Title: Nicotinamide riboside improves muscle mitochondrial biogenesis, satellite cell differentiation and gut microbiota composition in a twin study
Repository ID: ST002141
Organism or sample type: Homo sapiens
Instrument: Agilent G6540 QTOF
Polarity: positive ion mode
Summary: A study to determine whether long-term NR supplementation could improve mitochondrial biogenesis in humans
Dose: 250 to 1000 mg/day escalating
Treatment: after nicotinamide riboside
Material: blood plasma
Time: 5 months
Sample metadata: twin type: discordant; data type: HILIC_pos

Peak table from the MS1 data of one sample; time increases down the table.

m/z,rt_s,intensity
658.514,417,4.5e2
157.133,417,4.4e2
378.324,417,3.9e2
199.132,417,5.7e2
112.039,417,4.8e2
502.087,418,1.3e3
534.040,418,8.2e2
689.107,418,4.5e2
656.146,418,4.4e2
365.066,419,1.1e3
256.002,419,7.1e2
387.047,419,7.0e2
556.017,419,5.5e2
217.997,419,5.5e2
195.185,419,4.8e2
83.060,419,4.8e2
130.086,419,2.0e3
200.041,419,1.3e3
259.025,419,6.2e2
266.222,419,4.8e2
240.029,419,4.2e2
124.039,419,3.9e2
111.055,420,8.4e2
524.066,420,8.2e2
373.067,420,7.5e2
208.132,420,6.3e2
370.115,420,5.6e2
501.079,420,5.3e2
95.060,420,4.2e2
153.137,420,4.1e2
336.317,420,6.5e2
513.416,420,4.4e2
203.064,420,4.3e2
538.038,420,4.3e2
157.170,421,7.5e2
380.338,422,9.0e2
90.935,422,4.3e2
395.357,423,5.8e2
199.141,423,5.6e2
435.326,424,6.6e2
316.321,424,5.8e2
675.673,424,4.0e2
437.348,424,5.0e2
242.224,424,4.3e2
708.512,425,4.5e2
239.147,426,6.3e2
409.372,426,4.2e2
658.507,426,4.0e2
537.534,427,1.0e3
205.155,427,4.8e2
145.076,427,4.8e2
174.955,427,4.7e2
181.133,427,4.7e2
184.985,427,1.0e3
198.159,427,5.5e2
497.424,427,4.4e2
428.386,428,5.5e2
251.184,428,4.6e2
116.071,428,1.0e3
226.160,428,8.3e2
158.092,428,6.7e2
358.365,428,4.6e2
130.097,429,9.2e2
212.145,429,8.5e2
125.986,429,7.1e2
157.134,429,3.9e2
428.337,430,6.2e2
186.983,430,5.1e2
520.125,430,4.2e2
453.400,430,4.2e2
167.013,431,6.7e2
162.113,431,5.0e2
317.057,431,4.2e2
112.040,431,3.9e2
363.310,431,3.8e2
225.132,431,6.6e2
322.288,431,5.0e2
182.137,431,4.0e2
104.070,433,1.2e3
244.192,433,8.9e2
364.345,433,7.0e2
311.314,433,5.6e2
227.172,433,5.2e2
199.130,433,5.2e2
358.365,433,4.5e2
513.419,433,3.8e2
276.195,434,9.8e2
227.176,434,9.1e2
279.158,434,6.8e2
322.286,434,4.7e2
367.992,434,4.3e2
351.331,434,4.2e2
162.124,435,5.5e2
413.267,435,4.9e2
384.402,435,4.8e2
289.251,435,4.4e2
336.323,436,6.4e2
702.536,436,4.0e2
170.128,436,4.8e2
225.132,436,4.8e2
571.461,436,4.1e2
469.394,436,3.8e2
84.081,437,1.8e3
527.435,437,5.5e2
395.360,437,5.2e2
316.319,437,4.9e2
129.103,438,2.1e3
347.138,438,1.3e3
493.122,438,9.4e2
169.095,438,7.4e2
176.122,438,6.3e2
349.139,438,6.3e2
515.105,438,5.4e2
369.120,438,4.7e2
227.172,438,4.8e2
191.076,439,5.4e2
226.181,439,4.3e2
70.065,441,1.9e3
165.112,441,4.2e2
675.675,441,4.2e2
425.369,442,4.1e2
382.377,442,9.3e2
312.364,442,4.9e2
141.959,443,8.9e2
168.123,443,5.9e2
368.999,443,5.4e2
229.197,443,3.9e2
367.990,443,3.8e2
130.159,444,1.9e3
137.070,444,5.1e2
213.197,444,4.2e2
239.147,444,4.1e2
600.472,444,4.5e2
395.168,444,4.5e2
90.935,446,4.6e2
162.114,447,6.1e2
571.456,447,4.4e2
437.350,447,4.3e2
276.119,448,2.3e3
244.192,448,9.0e2
172.956,449,6.0e2
203.064,449,5.7e2
182.985,449,1.3e3
158.963,449,4.6e2
300.204,449,4.4e2
136.112,450,9.2e2
133.100,450,5.2e2
395.356,450,5.0e2
708.507,450,5.0e2
658.509,450,4.6e2
193.142,451,8.4e2
384.402,451,6.1e2
312.324,451,4.1e2
112.039,451,4.1e2
208.133,452,7.1e2
162.126,452,4.2e2
336.311,452,8.6e2
355.012,453,2.2e3
359.008,453,1.5e3
103.050,453,5.3e2
226.157,453,5.3e2
237.234,453,5.9e2
312.361,453,4.6e2
428.382,453,3.8e2
380.336,455,7.5e2
199.129,455,6.6e2
110.009,455,2.4e3
112.007,455,8.4e2
197.989,455,8.4e2
311.970,455,6.2e2
419.315,455,3.9e2
223.990,456,1.6e3
111.009,456,5.9e2
285.971,456,5.2e2
239.016,457,1.2e3
382.380,457,1.1e3
350.015,457,1.0e3
265.016,457,7.8e2
225.131,457,6.9e2
266.222,457,4.6e2
497.421,457,4.1e2
435.322,458,7.1e2
308.293,458,5.4e2
141.006,458,4.9e2
316.321,458,4.8e2
393.291,458,4.3e2
571.458,458,4.0e2
336.322,460,5.5e2
697.027,461,9.3e2
353.011,461,8.7e2
272.233,461,4.3e2
458.017,461,4.3e2
460.016,461,3.8e2
370.999,461,1.8e3
699.025,461,7.8e2
141.958,461,7.8e2
208.133,461,6.0e2
109.076,462,8.8e2
226.180,462,4.7e2
156.077,463,8.7e2
227.174,463,7.9e2
428.337,463,5.5e2
322.287,463,4.9e2
279.158,463,4.8e2
212.146,463,5.7e2
150.126,463,4.4e2
336.326,464,8.8e2
199.133,464,7.7e2
125.986,464,7.3e2
162.127,464,4.0e2
308.297,464,4.3e2
644.492,464,3.8e2
226.158,465,6.3e2
425.364,465,3.9e2
123.085,466,8.9e2
435.322,466,8.0e2
276.193,466,6.4e2
172.956,466,6.2e2
394.165,467,1.0e3
112.040,467,4.8e2
429.398,467,4.4e2
158.964,467,4.0e2
237.232,468,7.7e2
437.344,468,6.6e2
227.172,468,4.9e2
413.268,468,4.3e2
64.016,470,1.2e3
212.143,470,5.9e2
325.201,470,4.0e2
243.288,471,5.2e2
358.367,471,4.3e2
199.129,471,4.7e2
347.017,472,8.7e2
210.160,472,4.1e2
395.356,472,4.7e2
584.473,472,4.4e2
316.322,472,3.9e2
211.087,472,3.8e2
565.564,473,5.5e2
244.191,474,8.4e2
156.076,474,5.1e2
708.506,474,4.9e2
385.348,474,4.6e2
226.179,475,5.5e2
103.050,475,5.2e2
168.121,475,5.9e2
124.039,475,3.8e2
235.092,476,1.1e3
199.129,476,7.6e2
512.417,476,7.3e2
263.087,477,2.3e3
392.288,477,1.6e3
382.883,477,1.5e3
675.677,477,1.2e3
276.196,477,1.0e3
486.858,477,8.0e2
352.924,477,7.4e2
262.888,477,6.6e2
565.569,477,4.8e2
114.065,477,4.3e2
131.161,477,4.1e2
475.834,477,4.0e2
137.983,477,7.0e2
507.785,477,6.4e2
322.285,477,5.0e2
279.158,477,4.7e2
147.984,477,3.9e2
308.915,478,9.0e2
707.490,478,4.7e2
142.939,479,1.4e3
137.070,479,5.2e2
146.080,479,4.8e2
212.146,479,4.1e2
239.082,479,4.0e2
276.964,479,3.9e2
129.102,479,6.5e2
527.434,479,4.4e2
234.949,480,5.9e2
229.199,480,4.4e2
124.039,480,4.1e2
157.170,481,6.1e2
239.146,481,5.3e2
272.231,482,4.1e2
111.055,482,6.7e2
453.395,482,4.6e2
151.035,483,5.6e2
393.288,483,4.3e2
143.118,483,6.4e2
212.144,483,5.9e2
384.405,483,5.8e2
157.133,483,4.9e2
226.181,483,4.5e2
243.287,483,3.8e2
195.185,484,6.5e2
244.193,485,7.7e2
284.297,485,6.8e2
308.293,485,5.4e2
199.131,485,8.3e2
218.977,486,1.0e3
316.321,486,5.1e2
152.118,486,9.1e2
177.954,486,3.9e2
237.232,488,6.7e2
225.132,488,5.6e2
242.221,488,4.1e2
364.959,488,4.1e2
448.834,488,2.3e3
578.792,488,1.2e3
516.820,488,9.8e2
422.833,488,6.0e2
682.749,488,5.8e2
489.859,488,4.8e2
391.862,488,4.7e2
377.324,488,4.3e2
124.040,488,3.9e2
385.902,489,2.2e3
84.959,489,1.6e3
474.834,489,1.3e3
323.932,489,1.1e3
552.792,489,6.9e2
453.888,489,4.2e2
358.369,489,3.8e2
427.889,490,6.9e2
646.777,490,5.4e2
79.990,490,5.1e2
188.919,490,3.9e2
64.015,490,1.5e3
359.903,490,1.3e3
307.915,490,6.2e2
279.159,490,6.0e2
296.971,490,6.0e2
211.001,490,5.1e2
480.794,490,4.2e2
282.906,491,1.7e3
323.930,491,1.3e3
386.863,491,8.7e2
413.265,491,5.1e2
244.193,491,4.7e2
392.285,492,1.2e3
245.916,492,5.9e2
111.055,492,4.9e2
208.134,493,5.9e2
272.874,493,4.5e2
204.888,493,4.3e2
227.173,493,7.4e2
152.947,493,7.2e2
168.122,494,7.0e2
384.402,494,4.6e2
112.039,494,4.2e2
428.335,494,3.8e2
259.938,495,4.8e2
171.149,495,3.9e2
350.891,496,6.2e2
212.144,496,5.9e2
145.076,496,5.9e2
675.673,496,4.0e2
142.097,496,7.0e2
239.148,496,5.2e2
336.323,497,6.6e2
271.918,497,4.3e2
124.039,498,4.2e2
90.935,499,4.5e2
125.107,499,1.8e3
364.338,499,6.0e2
139.050,499,4.5e2
244.193,500,6.6e2
584.473,500,5.7e2
211.004,500,5.6e2
218.982,501,9.2e2
143.118,501,6.1e2
483.407,501,4.4e2
312.362,501,6.6e2
336.319,501,6.2e2
235.000,502,1.6e3
166.120,502,4.1e2
195.149,502,4.0e2
571.459,502,3.8e2
325.200,502,6.1e2
225.130,502,5.5e2
427.880,503,3.9e2
503.957,504,1.1e3
151.035,504,5.1e2
476.952,504,4.4e2
218.984,505,7.4e2
226.159,505,6.8e2
496.420,505,6.4e2
527.435,505,4.3e2
438.379,505,1.4e3
272.234,505,4.9e2
358.092,505,3.9e2
384.403,506,6.3e2
112.039,507,5.6e2
395.356,507,5.0e2
556.442,508,5.2e2
203.064,508,5.3e2
193.974,509,7.9e2
123.055,509,6.5e2
90.935,509,4.8e2
312.362,510,6.3e2
439.381,510,6.1e2
